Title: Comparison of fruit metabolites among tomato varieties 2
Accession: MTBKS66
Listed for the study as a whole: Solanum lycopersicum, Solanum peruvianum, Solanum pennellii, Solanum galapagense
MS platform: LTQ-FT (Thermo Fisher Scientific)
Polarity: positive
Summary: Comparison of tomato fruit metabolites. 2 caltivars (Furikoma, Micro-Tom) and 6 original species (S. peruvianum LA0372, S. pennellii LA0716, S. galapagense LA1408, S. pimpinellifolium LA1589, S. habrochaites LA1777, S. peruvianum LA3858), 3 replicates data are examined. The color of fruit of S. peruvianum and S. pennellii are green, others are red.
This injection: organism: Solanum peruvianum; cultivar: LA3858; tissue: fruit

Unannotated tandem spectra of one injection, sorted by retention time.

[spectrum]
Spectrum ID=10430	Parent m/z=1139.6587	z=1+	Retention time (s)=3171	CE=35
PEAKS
{1122.670, 13}
{1121.559, 375}
{1111.672, 26}
{1082.584, 37}
{1081.538, 999}
{1053.524, 25}
{1010.548, 41}
{914.613, 13}

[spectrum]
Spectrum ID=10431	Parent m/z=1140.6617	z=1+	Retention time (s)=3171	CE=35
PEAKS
{1122.601, 434}
{1121.802, 59}
{1112.524, 30}
{1083.607, 15}
{1082.612, 999}
{1081.715, 229}
{1054.587, 27}
{1011.565, 42}
{1010.536, 11}

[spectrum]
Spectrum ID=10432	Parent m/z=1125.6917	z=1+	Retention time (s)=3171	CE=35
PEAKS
{1107.594, 210}
{1106.585, 239}
{1097.607, 32}
{1096.617, 35}
{1068.543, 12}
{1067.607, 786}
{1066.610, 999}
{1065.858, 114}
{1063.573, 12}
{1062.679, 18}
{1039.618, 29}
{1038.522, 37}
{996.577, 48}
{995.572, 81}
{994.602, 11}
{967.620, 10}
{899.562, 17}
{865.575, 16}
{864.631, 22}

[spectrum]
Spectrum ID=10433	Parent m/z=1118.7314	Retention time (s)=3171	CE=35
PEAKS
{1100.397, 203}
{1091.603, 370}
{1086.981, 112}
{1075.736, 902}
{989.649, 812}
{960.489, 250}
{942.701, 339}
{913.616, 159}
{886.238, 115}
{785.662, 296}
{763.272, 114}
{744.643, 999}
{722.640, 304}
{681.403, 117}
{602.151, 83}
{390.290, 560}

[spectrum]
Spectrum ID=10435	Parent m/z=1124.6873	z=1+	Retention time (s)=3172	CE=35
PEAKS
{1106.664, 246}
{1105.849, 70}
{1096.708, 45}
{1067.710, 35}
{1066.631, 999}
{1065.792, 363}
{1062.653, 23}
{1038.606, 42}
{995.711, 68}
{994.700, 27}
{949.626, 12}
{899.593, 13}
{864.410, 18}
{863.512, 11}

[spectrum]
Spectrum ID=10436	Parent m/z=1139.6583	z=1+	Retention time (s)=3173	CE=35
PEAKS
{1122.553, 12}
{1121.574, 411}
{1111.584, 28}
{1082.565, 40}
{1081.573, 999}
{1053.540, 32}
{1010.506, 45}
{914.526, 13}

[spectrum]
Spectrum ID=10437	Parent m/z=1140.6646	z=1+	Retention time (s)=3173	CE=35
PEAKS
{1122.538, 403}
{1121.581, 274}
{1112.593, 22}
{1111.568, 26}
{1082.589, 999}
{1081.639, 759}
{1054.544, 35}
{1053.537, 22}
{1011.618, 40}
{1010.572, 37}
{915.530, 11}
{914.587, 12}

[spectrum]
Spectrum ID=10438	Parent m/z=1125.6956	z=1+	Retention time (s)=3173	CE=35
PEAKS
{1107.618, 236}
{1106.576, 254}
{1097.611, 36}
{1096.596, 39}
{1068.624, 17}
{1067.662, 739}
{1066.753, 999}
{1066.069, 229}
{1062.643, 15}
{1039.683, 35}
{1038.600, 34}
{996.592, 55}
{995.574, 78}
{994.508, 12}
{949.701, 16}
{900.586, 12}
{899.631, 14}
{865.542, 15}
{864.527, 21}
{863.692, 13}

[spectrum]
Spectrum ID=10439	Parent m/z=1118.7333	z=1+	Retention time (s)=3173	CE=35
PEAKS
{1102.569, 121}
{1098.695, 466}
{1086.509, 999}
{1061.862, 417}
{1048.055, 166}
{1023.814, 239}
{1016.601, 620}
{1008.665, 580}
{1006.577, 177}
{1005.307, 172}
{922.535, 72}
{793.432, 424}
{779.294, 733}
{763.893, 459}
{735.298, 234}
{634.619, 139}
{612.008, 513}
{609.374, 222}
{475.513, 327}
{451.861, 245}

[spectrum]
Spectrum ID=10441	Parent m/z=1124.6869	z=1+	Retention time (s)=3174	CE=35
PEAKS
{1107.644, 12}
{1106.588, 250}
{1105.825, 41}
{1096.739, 38}
{1067.628, 32}
{1066.601, 999}
{1065.647, 147}
{1062.676, 19}
{1038.663, 31}
{995.556, 58}
{994.796, 17}
{949.652, 13}
{899.521, 19}
{864.561, 18}

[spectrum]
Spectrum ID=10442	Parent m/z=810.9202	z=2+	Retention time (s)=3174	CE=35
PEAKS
{1222.471, 49}
{1221.472, 68}
{1165.528, 94}
{1164.528, 195}
{1066.525, 43}
{1065.439, 108}
{994.431, 36}
{801.353, 23}
{793.577, 86}
{792.860, 24}
{788.891, 25}
{788.117, 188}
{737.397, 161}
{736.526, 999}
{727.490, 49}
{722.666, 110}
{680.916, 65}
{680.052, 501}
{666.501, 75}
{665.748, 73}
{555.317, 22}
{308.252, 37}

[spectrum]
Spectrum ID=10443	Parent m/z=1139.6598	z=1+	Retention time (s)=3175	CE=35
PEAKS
{1121.559, 360}
{1111.646, 21}
{1082.575, 24}
{1081.585, 999}
{1053.558, 21}
{1010.500, 46}
{914.508, 18}

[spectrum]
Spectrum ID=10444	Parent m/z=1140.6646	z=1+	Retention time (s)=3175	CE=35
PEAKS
{1122.586, 323}
{1121.578, 378}
{1112.699, 22}
{1111.604, 27}
{1083.485, 14}
{1082.572, 872}
{1081.600, 999}
{1054.627, 21}
{1053.568, 27}
{1011.577, 33}
{1010.540, 42}
{915.502, 11}
{914.540, 15}
{879.484, 11}

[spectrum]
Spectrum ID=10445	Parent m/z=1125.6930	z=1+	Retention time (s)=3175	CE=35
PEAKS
{1107.630, 223}
{1106.589, 287}
{1097.619, 35}
{1096.611, 37}
{1068.682, 10}
{1067.627, 812}
{1066.681, 999}
{1066.068, 236}
{1063.757, 11}
{1062.710, 19}
{1039.715, 39}
{1038.602, 36}
{996.608, 64}
{995.609, 75}
{994.701, 16}
{977.585, 10}
{949.609, 11}
{900.594, 12}
{899.518, 19}
{865.509, 13}
{864.487, 23}

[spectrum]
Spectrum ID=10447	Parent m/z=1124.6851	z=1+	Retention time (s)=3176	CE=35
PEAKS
{1107.611, 13}
{1106.604, 265}
{1105.763, 49}
{1096.457, 46}
{1067.653, 30}
{1066.636, 999}
{1065.745, 293}
{1062.731, 17}
{1038.700, 30}
{1038.004, 18}
{995.609, 66}
{994.750, 25}
{949.646, 10}
{899.462, 13}
{864.530, 21}
{863.408, 12}

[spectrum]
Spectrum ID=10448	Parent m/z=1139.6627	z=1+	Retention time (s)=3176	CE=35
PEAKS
{1121.593, 357}
{1111.539, 26}
{1082.573, 30}
{1081.524, 999}
{1053.571, 28}
{1010.600, 41}
{914.609, 14}

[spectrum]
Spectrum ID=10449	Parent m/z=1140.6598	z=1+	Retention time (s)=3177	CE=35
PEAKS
{1122.594, 412}
{1121.611, 344}
{1112.594, 29}
{1111.516, 29}
{1082.594, 999}
{1081.597, 917}
{1054.552, 31}
{1053.522, 19}
{1011.600, 36}
{1010.547, 44}
{915.535, 14}
{914.539, 10}

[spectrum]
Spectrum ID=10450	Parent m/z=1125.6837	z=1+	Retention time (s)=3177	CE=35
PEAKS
{1107.639, 190}
{1106.625, 272}
{1097.628, 28}
{1096.604, 40}
{1067.621, 704}
{1066.661, 999}
{1065.992, 161}
{1063.720, 12}
{1062.647, 17}
{1039.605, 27}
{1038.625, 32}
{996.630, 45}
{995.719, 65}
{995.085, 28}
{949.664, 11}
{899.606, 18}
{865.477, 12}
{864.491, 22}

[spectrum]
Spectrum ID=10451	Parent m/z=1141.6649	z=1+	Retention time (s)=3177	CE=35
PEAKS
{1123.657, 314}
{1122.601, 355}
{1113.556, 21}
{1112.520, 29}
{1083.595, 785}
{1082.571, 999}
{1055.629, 24}
{1054.575, 29}
{1012.600, 28}
{1011.621, 42}
{916.498, 12}
{915.548, 11}

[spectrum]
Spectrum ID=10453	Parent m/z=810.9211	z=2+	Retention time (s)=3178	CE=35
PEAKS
{1222.564, 45}
{1221.523, 73}
{1166.565, 21}
{1165.552, 78}
{1164.504, 187}
{1066.453, 38}
{1065.437, 88}
{995.333, 21}
{994.428, 44}
{793.570, 83}
{792.788, 42}
{788.954, 31}
{788.075, 154}
{737.479, 102}
{736.613, 999}
{727.898, 58}
{722.651, 142}
{680.510, 243}
{679.888, 335}
{671.347, 29}
{666.127, 128}
{308.243, 22}

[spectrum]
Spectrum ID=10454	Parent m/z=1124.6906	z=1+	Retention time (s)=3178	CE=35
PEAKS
{1106.654, 269}
{1105.633, 127}
{1096.665, 36}
{1095.635, 19}
{1067.644, 25}
{1066.625, 999}
{1065.596, 537}
{1062.609, 17}
{1038.603, 36}
{1037.659, 20}
{995.746, 62}
{994.781, 51}
{949.633, 14}
{899.620, 13}
{898.535, 13}
{864.494, 17}
{863.612, 16}

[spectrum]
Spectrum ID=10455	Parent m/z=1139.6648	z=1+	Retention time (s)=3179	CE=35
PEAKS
{1121.609, 399}
{1111.613, 34}
{1082.560, 28}
{1081.571, 999}
{1077.557, 11}
{1053.506, 27}
{1010.560, 40}
{914.448, 15}

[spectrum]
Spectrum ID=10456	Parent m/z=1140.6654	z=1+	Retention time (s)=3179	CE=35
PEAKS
{1122.620, 383}
{1121.810, 131}
{1112.666, 33}
{1083.630, 21}
{1082.569, 999}
{1081.655, 332}
{1054.707, 34}
{1011.580, 49}
{915.566, 16}

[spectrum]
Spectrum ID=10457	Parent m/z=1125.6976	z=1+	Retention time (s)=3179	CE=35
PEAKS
{1107.592, 274}
{1106.635, 199}
{1097.661, 45}
{1096.545, 30}
{1068.547, 18}
{1067.606, 999}
{1066.568, 927}
{1063.760, 18}
{1039.712, 39}
{1038.657, 30}
{996.627, 68}
{995.568, 68}
{994.600, 12}
{949.547, 11}
{900.632, 12}
{899.498, 18}
{865.472, 16}
{864.474, 20}

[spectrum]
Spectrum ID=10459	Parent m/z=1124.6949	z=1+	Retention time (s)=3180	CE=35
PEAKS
{1106.725, 212}
{1106.112, 77}
{1096.619, 39}
{1067.620, 29}
{1066.616, 999}
{1065.760, 198}
{1062.800, 20}
{1038.605, 38}
{995.577, 76}
{994.569, 17}
{949.581, 13}
{899.551, 11}
{864.503, 22}

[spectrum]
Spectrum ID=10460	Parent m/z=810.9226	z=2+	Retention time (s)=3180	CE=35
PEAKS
{1222.604, 63}
{1221.470, 85}
{1165.494, 163}
{1164.470, 260}
{1066.416, 56}
{1065.416, 121}
{995.479, 29}
{994.419, 55}
{801.690, 43}
{793.556, 129}
{792.829, 43}
{788.100, 244}
{737.000, 611}
{736.386, 999}
{728.060, 86}
{723.450, 34}
{722.560, 206}
{680.903, 72}
{680.061, 777}
{666.977, 28}
{666.045, 176}
{308.164, 38}

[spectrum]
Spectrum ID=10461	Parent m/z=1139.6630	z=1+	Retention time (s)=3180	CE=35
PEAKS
{1122.534, 11}
{1121.563, 367}
{1111.558, 30}
{1082.509, 28}
{1081.562, 999}
{1053.554, 30}
{1010.428, 40}
{914.544, 18}
{879.428, 12}

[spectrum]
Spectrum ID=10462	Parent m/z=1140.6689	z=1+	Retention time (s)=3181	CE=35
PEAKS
{1122.612, 389}
{1121.695, 272}
{1112.576, 30}
{1111.287, 14}
{1083.601, 18}
{1082.587, 999}
{1081.562, 704}
{1054.663, 38}
{1053.548, 16}
{1011.631, 42}
{1010.455, 31}
{915.533, 16}

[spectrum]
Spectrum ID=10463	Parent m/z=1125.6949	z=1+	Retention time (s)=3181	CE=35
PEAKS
{1107.652, 195}
{1106.620, 252}
{1097.720, 25}
{1096.584, 44}
{1068.566, 14}
{1067.634, 781}
{1066.677, 999}
{1065.990, 148}
{1063.649, 12}
{1062.654, 19}
{1039.590, 29}
{1038.619, 33}
{996.606, 52}
{995.634, 73}
{994.542, 12}
{949.631, 15}
{899.699, 12}
{865.571, 14}
{864.528, 24}
{863.458, 10}

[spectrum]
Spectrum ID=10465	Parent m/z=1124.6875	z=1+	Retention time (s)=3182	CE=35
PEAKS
{1107.617, 13}
{1106.535, 253}
{1096.531, 49}
{1067.618, 38}
{1066.601, 999}
{1065.751, 149}
{1062.721, 17}
{1038.650, 33}
{995.602, 53}
{994.820, 23}
{899.421, 18}
{864.671, 18}
